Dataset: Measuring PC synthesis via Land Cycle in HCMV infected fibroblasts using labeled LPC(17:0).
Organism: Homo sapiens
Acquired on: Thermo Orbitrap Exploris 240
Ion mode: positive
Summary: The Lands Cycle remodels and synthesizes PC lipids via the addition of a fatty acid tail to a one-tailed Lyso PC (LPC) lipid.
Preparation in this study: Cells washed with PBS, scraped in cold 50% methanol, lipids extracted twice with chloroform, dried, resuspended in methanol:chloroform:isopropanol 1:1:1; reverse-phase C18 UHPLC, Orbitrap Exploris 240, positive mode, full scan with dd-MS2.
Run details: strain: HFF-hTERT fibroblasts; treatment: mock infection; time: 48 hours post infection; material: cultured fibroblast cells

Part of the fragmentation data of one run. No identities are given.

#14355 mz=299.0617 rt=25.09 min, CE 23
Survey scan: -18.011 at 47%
50.6160 Th, 48
55.6345 Th, 51
61.7514 Th, 50
63.8596 Th, 46
75.7780 Th, 47
88.7461 Th, 50
131.5534 Th, 49
150.6456 Th, 53
220.9876 Th, 53
233.7287 Th, 49
299.0622 Th, 100

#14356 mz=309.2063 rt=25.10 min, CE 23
67.7091 Th, 82
71.4016 Th, 80
75.2729 Th, 75
76.7823 Th, 75
78.5959 Th, 83
80.1743 Th, 78
116.5188 Th, 78
144.5564 Th, 87
145.3933 Th, 100
187.0374 Th, 81
223.0888 Th, 83
244.3329 Th, 86

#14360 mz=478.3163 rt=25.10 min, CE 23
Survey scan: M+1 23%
74.2503 Th, 53
81.4508 Th, 56
81.4554 Th, 66
81.4582 Th, 59
107.1073 Th, 56
129.1127 Th, 56
202.0890 Th, 100

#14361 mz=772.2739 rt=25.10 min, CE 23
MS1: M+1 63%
88.9782 Th, 91
107.9672 Th, 100
123.9505 Th, 65
290.1783 Th, 73
295.1045 Th, 81
511.8912 Th, 74
628.1116 Th, 74

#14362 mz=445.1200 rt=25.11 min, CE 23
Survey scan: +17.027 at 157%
51.7502 Th, 52
87.7220 Th, 55
117.3042 Th, 51
128.4376 Th, 52
149.2084 Th, 53
188.7383 Th, 48
202.0891 Th, 100
233.3975 Th, 50
359.0272 Th, 84

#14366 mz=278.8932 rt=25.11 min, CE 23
157.1131 Th, 77
159.9676 Th, 84
174.1068 Th, 100
228.1176 Th, 85
230.2065 Th, 78

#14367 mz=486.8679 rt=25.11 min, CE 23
142.0029 Th, 15
203.0852 Th, 100
221.7444 Th, 15
226.7727 Th, 20
322.9130 Th, 15
351.8380 Th, 15
376.3882 Th, 15
384.3509 Th, 16
408.4356 Th, 15

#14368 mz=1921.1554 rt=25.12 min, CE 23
164.1792 Th, 100
184.3002 Th, 82
186.2505 Th, 84
187.9496 Th, 85
192.2325 Th, 90
223.3228 Th, 99
243.8687 Th, 79
299.7422 Th, 82
371.0612 Th, 92
380.7593 Th, 95
386.4813 Th, 87
421.0955 Th, 85
543.8779 Th, 94
813.7382 Th, 98
1110.7972 Th, 98
1114.8274 Th, 96

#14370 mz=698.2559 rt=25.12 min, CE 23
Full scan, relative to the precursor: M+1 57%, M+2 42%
202.0892 Th, 56
239.0965 Th, 34
295.1034 Th, 73
369.1217 Th, 100
433.4109 Th, 28
622.4813 Th, 28

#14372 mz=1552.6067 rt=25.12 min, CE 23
202.0657 Th, 100
254.2409 Th, 59
351.1925 Th, 68
474.2865 Th, 62
565.8472 Th, 74
717.9139 Th, 73

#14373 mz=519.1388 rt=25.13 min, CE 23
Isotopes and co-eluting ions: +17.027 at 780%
85.0966 Th, 40
191.9080 Th, 39
286.0675 Th, 40
299.0624 Th, 100
413.6789 Th, 37

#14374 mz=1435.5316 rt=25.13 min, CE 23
169.8163 Th, 99
172.8017 Th, 83
209.8645 Th, 100
215.9310 Th, 97
249.3131 Th, 92
328.0773 Th, 91
400.7691 Th, 94
533.9185 Th, 90
558.8745 Th, 82
604.0165 Th, 92
618.7678 Th, 99
1214.6589 Th, 98

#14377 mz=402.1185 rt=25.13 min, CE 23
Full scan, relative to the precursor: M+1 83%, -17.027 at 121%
87.8983 Th, 100
155.1721 Th, 97
245.9320 Th, 99
247.9214 Th, 98
335.2564 Th, 86
338.1308 Th, 91

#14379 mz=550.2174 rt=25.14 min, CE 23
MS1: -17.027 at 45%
88.7704 Th, 94
93.4915 Th, 92
103.7243 Th, 85
123.2777 Th, 96
170.5121 Th, 92
175.1339 Th, 80
191.7644 Th, 86
223.4690 Th, 98
232.2646 Th, 85
369.8341 Th, 100

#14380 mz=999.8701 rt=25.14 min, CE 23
107.9668 Th, 100
140.9159 Th, 65
145.9837 Th, 67
165.1610 Th, 69
234.8200 Th, 77
274.8980 Th, 63
525.6622 Th, 93
593.5701 Th, 70
614.3619 Th, 69
628.7079 Th, 65
826.3368 Th, 77
927.3950 Th, 84
966.9124 Th, 82

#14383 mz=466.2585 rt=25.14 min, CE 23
50.0294 Th, 100
121.9752 Th, 88
175.8011 Th, 85
179.9499 Th, 92
289.1658 Th, 95
317.3614 Th, 99
440.4610 Th, 94

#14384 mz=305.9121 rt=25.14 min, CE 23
55.7576 Th, 100
81.0209 Th, 77
90.3931 Th, 86
96.7076 Th, 90
108.6435 Th, 94
119.5800 Th, 81
125.6641 Th, 92
125.8028 Th, 89
178.4357 Th, 99
204.3371 Th, 96
204.4768 Th, 84
237.6897 Th, 91
281.4173 Th, 95

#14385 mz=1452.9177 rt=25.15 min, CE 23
357.4064 Th, 99
582.8678 Th, 100
639.8483 Th, 97
881.2899 Th, 98
1275.3197 Th, 88

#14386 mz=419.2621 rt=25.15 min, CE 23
52.9154 Th, 72
96.0216 Th, 83
98.9119 Th, 73
154.9718 Th, 75
202.0402 Th, 100

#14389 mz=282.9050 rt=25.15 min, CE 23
65.9887 Th, 45
88.9781 Th, 53
200.1782 Th, 43
202.0656 Th, 100

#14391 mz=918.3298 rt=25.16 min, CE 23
532.6985 Th, 97
748.9854 Th, 100

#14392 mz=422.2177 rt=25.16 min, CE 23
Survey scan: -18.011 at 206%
85.8858 Th, 44
184.8543 Th, 50
188.0690 Th, 46
202.0657 Th, 100
258.7079 Th, 52
262.7782 Th, 49

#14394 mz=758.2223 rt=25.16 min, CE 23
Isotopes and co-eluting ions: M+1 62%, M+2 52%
88.8834 Th, 5
117.0525 Th, 5
149.0449 Th, 7
167.0560 Th, 12
202.0889 Th, 9
221.0848 Th, 15
225.0433 Th, 12
239.0948 Th, 20
278.1194 Th, 4
281.0506 Th, 25
295.1041 Th, 12
299.0616 Th, 100
341.0176 Th, 6
355.0699 Th, 40
359.0285 Th, 34
415.0362 Th, 48
429.0885 Th, 66
429.1201 Th, 6
475.0036 Th, 6
503.1086 Th, 54
581.5493 Th, 5
758.2241 Th, 7

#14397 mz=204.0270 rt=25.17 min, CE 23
47.0511 Th, 12
88.9781 Th, 35
204.0265 Th, 100

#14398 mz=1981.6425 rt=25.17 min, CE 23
176.0094 Th, 49
202.0888 Th, 100
258.9841 Th, 53
272.2055 Th, 51
301.8905 Th, 49
582.1438 Th, 54

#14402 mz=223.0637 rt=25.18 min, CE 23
81.9642 Th, 18
135.0697 Th, 15
165.0141 Th, 15
196.7938 Th, 15
223.0637 Th, 100

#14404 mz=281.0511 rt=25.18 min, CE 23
147.9281 Th, 41
196.0056 Th, 46
202.0657 Th, 91
281.0511 Th, 100

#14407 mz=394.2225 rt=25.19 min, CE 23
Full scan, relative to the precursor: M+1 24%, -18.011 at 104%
242.0088 Th, 91
245.9420 Th, 83
276.8586 Th, 100
311.7059 Th, 87

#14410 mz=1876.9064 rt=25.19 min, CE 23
165.2664 Th, 62
187.4373 Th, 63
218.9671 Th, 73
236.5955 Th, 60
361.0317 Th, 63
1016.9167 Th, 73
1225.0450 Th, 80
1369.5753 Th, 74
1397.2302 Th, 77
1443.2803 Th, 70
1765.1436 Th, 100

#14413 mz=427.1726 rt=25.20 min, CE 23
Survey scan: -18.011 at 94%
67.0465 Th, 26
69.9647 Th, 22
93.9426 Th, 20
125.1120 Th, 20
158.1951 Th, 23
165.0488 Th, 20
229.0637 Th, 22
382.0017 Th, 24
407.4460 Th, 21
427.1718 Th, 100

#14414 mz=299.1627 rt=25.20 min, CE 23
125.0287 Th, 47
161.0628 Th, 47
174.1362 Th, 47
202.0657 Th, 100
225.1269 Th, 54
299.1645 Th, 87

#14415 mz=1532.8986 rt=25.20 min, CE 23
161.6857 Th, 52
202.0889 Th, 100
263.0208 Th, 63
297.8542 Th, 49
373.6947 Th, 49
562.6696 Th, 57
566.3198 Th, 51
830.8821 Th, 54
1017.6157 Th, 52
1289.3716 Th, 57
1391.1139 Th, 59

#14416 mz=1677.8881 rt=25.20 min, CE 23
202.0890 Th, 100
205.2421 Th, 57
205.6173 Th, 57
229.2695 Th, 55
230.6072 Th, 65
245.7776 Th, 59
263.6890 Th, 59
308.8909 Th, 53
644.1100 Th, 64
832.6114 Th, 69
1110.6399 Th, 61

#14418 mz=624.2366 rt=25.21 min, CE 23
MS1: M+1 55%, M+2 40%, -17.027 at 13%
84.1210 Th, 83
158.0688 Th, 100
265.1393 Th, 92
367.9883 Th, 100

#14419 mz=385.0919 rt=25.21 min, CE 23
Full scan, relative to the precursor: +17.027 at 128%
80.0296 Th, 12
155.9421 Th, 12
371.3243 Th, 12
385.0911 Th, 100

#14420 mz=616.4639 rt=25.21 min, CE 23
129.4702 Th, 68
424.8763 Th, 100
523.0600 Th, 82

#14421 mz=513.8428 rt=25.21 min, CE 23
56.9116 Th, 44
66.9924 Th, 48
104.9607 Th, 45
151.1110 Th, 49
168.0501 Th, 46
169.8893 Th, 47
173.8755 Th, 52
200.1665 Th, 45
202.0657 Th, 87
202.0891 Th, 100

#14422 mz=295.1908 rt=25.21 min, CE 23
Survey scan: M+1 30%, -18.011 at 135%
60.0474 Th, 58
124.9170 Th, 49
164.9203 Th, 100
276.0530 Th, 50

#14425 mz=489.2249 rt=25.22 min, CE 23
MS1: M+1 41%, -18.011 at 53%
62.0387 Th, 7
101.9371 Th, 7
112.9124 Th, 7
257.0320 Th, 7
489.2249 Th, 100

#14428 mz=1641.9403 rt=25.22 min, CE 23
283.3721 Th, 91
285.1466 Th, 83
289.8880 Th, 78
330.0883 Th, 85
444.1029 Th, 78
501.0026 Th, 86
1194.8442 Th, 91
1202.8989 Th, 88
1356.9250 Th, 100
1357.1274 Th, 94

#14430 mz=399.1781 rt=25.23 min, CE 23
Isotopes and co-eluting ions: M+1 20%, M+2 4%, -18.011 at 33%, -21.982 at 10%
61.9072 Th, 3
84.8971 Th, 2
92.0188 Th, 3
103.9600 Th, 2
130.0817 Th, 2
142.0935 Th, 3
288.3233 Th, 3
288.3444 Th, 2
380.3887 Th, 3
385.9576 Th, 3
399.1776 Th, 100

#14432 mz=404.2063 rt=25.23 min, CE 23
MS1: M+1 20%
61.9482 Th, 73
85.9709 Th, 68
254.0027 Th, 67
333.8244 Th, 76
401.8694 Th, 100

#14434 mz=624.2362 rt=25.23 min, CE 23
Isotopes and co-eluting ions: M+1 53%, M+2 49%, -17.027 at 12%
70.3568 Th, 88
73.7146 Th, 100
103.9624 Th, 69
111.6599 Th, 77
119.2839 Th, 79
185.1026 Th, 73

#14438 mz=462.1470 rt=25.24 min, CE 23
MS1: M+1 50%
79.9066 Th, 77
88.9780 Th, 100
225.0038 Th, 66
286.9475 Th, 69
456.9232 Th, 81

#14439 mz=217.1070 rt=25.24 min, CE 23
77.0636 Th, 18
139.0464 Th, 20
203.0855 Th, 87
217.1069 Th, 100

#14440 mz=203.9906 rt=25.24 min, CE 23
121.9128 Th, 16
125.0413 Th, 14
203.9904 Th, 100

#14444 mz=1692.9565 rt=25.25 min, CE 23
202.0159 Th, 46
202.0659 Th, 100
299.5287 Th, 46
572.1652 Th, 47
601.3449 Th, 45
866.0931 Th, 48
1062.3235 Th, 51
1273.4199 Th, 60
1311.8984 Th, 48
1365.1356 Th, 55
1507.8888 Th, 54

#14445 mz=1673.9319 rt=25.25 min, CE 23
202.0889 Th, 100
238.0093 Th, 57
657.0334 Th, 63
755.3788 Th, 55

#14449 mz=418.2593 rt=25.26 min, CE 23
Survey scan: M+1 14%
78.0070 Th, 81
88.9782 Th, 100
93.0045 Th, 87
185.1796 Th, 75
209.0474 Th, 72
215.2144 Th, 78

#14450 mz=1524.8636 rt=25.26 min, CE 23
267.2480 Th, 100
281.1254 Th, 88
335.5185 Th, 91
368.8059 Th, 93
583.7237 Th, 83
729.7159 Th, 98
1102.5974 Th, 98
1241.1855 Th, 97
1417.6525 Th, 97

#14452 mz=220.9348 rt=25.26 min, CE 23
51.0855 Th, 15
54.7903 Th, 17
67.5522 Th, 17
73.4014 Th, 17
88.8405 Th, 18
90.9766 Th, 100
94.3927 Th, 21
101.7169 Th, 22
114.0875 Th, 17

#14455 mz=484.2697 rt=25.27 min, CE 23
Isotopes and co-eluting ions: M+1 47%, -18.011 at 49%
82.9716 Th, 47
84.0996 Th, 46
136.9287 Th, 49
172.8063 Th, 54
202.0892 Th, 95
237.2104 Th, 46
301.7897 Th, 42
305.3298 Th, 49
484.2747 Th, 100

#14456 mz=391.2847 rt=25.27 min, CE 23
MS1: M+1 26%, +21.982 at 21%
70.0985 Th, 96
147.0707 Th, 83
155.1851 Th, 100
239.2644 Th, 90
304.8450 Th, 99

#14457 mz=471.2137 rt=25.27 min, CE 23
109.0210 Th, 18
362.9537 Th, 24
442.6801 Th, 19
469.0753 Th, 20
471.2161 Th, 100

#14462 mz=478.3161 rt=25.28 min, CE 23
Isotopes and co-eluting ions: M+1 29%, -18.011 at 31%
142.0066 Th, 91
170.1491 Th, 100
316.3358 Th, 85
325.7596 Th, 78
347.4147 Th, 73

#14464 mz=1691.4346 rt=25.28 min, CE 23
150.8048 Th, 87
349.8604 Th, 85
459.8414 Th, 87
548.4716 Th, 100
596.8376 Th, 84
732.9313 Th, 91
745.6539 Th, 76
954.1754 Th, 89
1028.3817 Th, 82
1137.1415 Th, 88

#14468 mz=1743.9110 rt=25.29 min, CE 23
151.8001 Th, 90
196.2725 Th, 86
200.3076 Th, 89
421.6401 Th, 84
504.1991 Th, 93
569.2688 Th, 100
880.1718 Th, 92
1393.6158 Th, 99
1490.5507 Th, 94
1726.2686 Th, 99

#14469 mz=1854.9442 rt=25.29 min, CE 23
202.0890 Th, 100
202.1288 Th, 52
206.0191 Th, 54
219.9926 Th, 52
237.5733 Th, 50
485.3217 Th, 61
718.7915 Th, 59
808.4917 Th, 54
924.6171 Th, 57

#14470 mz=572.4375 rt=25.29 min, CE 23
60.9722 Th, 48
202.0891 Th, 100
323.9872 Th, 67
333.0268 Th, 58

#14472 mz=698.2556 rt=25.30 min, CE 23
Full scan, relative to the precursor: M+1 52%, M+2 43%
102.1265 Th, 48
106.9382 Th, 56
107.9160 Th, 53
177.7937 Th, 49
221.0842 Th, 83
239.0952 Th, 88
265.3200 Th, 51
267.8282 Th, 55
295.1032 Th, 100
325.8304 Th, 46
359.3378 Th, 49
369.1219 Th, 98
530.1737 Th, 50

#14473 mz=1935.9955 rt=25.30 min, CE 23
168.3432 Th, 18
193.2300 Th, 18
203.0850 Th, 100
206.6411 Th, 20
218.1809 Th, 19
347.7845 Th, 19
414.1385 Th, 18
497.5582 Th, 19
652.0817 Th, 21
717.0534 Th, 22
965.8889 Th, 21
1363.7802 Th, 21
1407.1788 Th, 24

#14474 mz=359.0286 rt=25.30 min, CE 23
60.0040 Th, 85
70.0533 Th, 83
76.9339 Th, 96
87.9639 Th, 100
156.9313 Th, 83
235.1197 Th, 92

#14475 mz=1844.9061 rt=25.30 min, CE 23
152.6272 Th, 87
154.9282 Th, 82
155.6725 Th, 69
169.6745 Th, 80
200.5230 Th, 78
225.2796 Th, 72
243.7475 Th, 72
273.8924 Th, 77
286.7546 Th, 85
290.4785 Th, 71
720.8740 Th, 100
749.2211 Th, 74
864.7288 Th, 75
892.9736 Th, 81
1810.2188 Th, 78
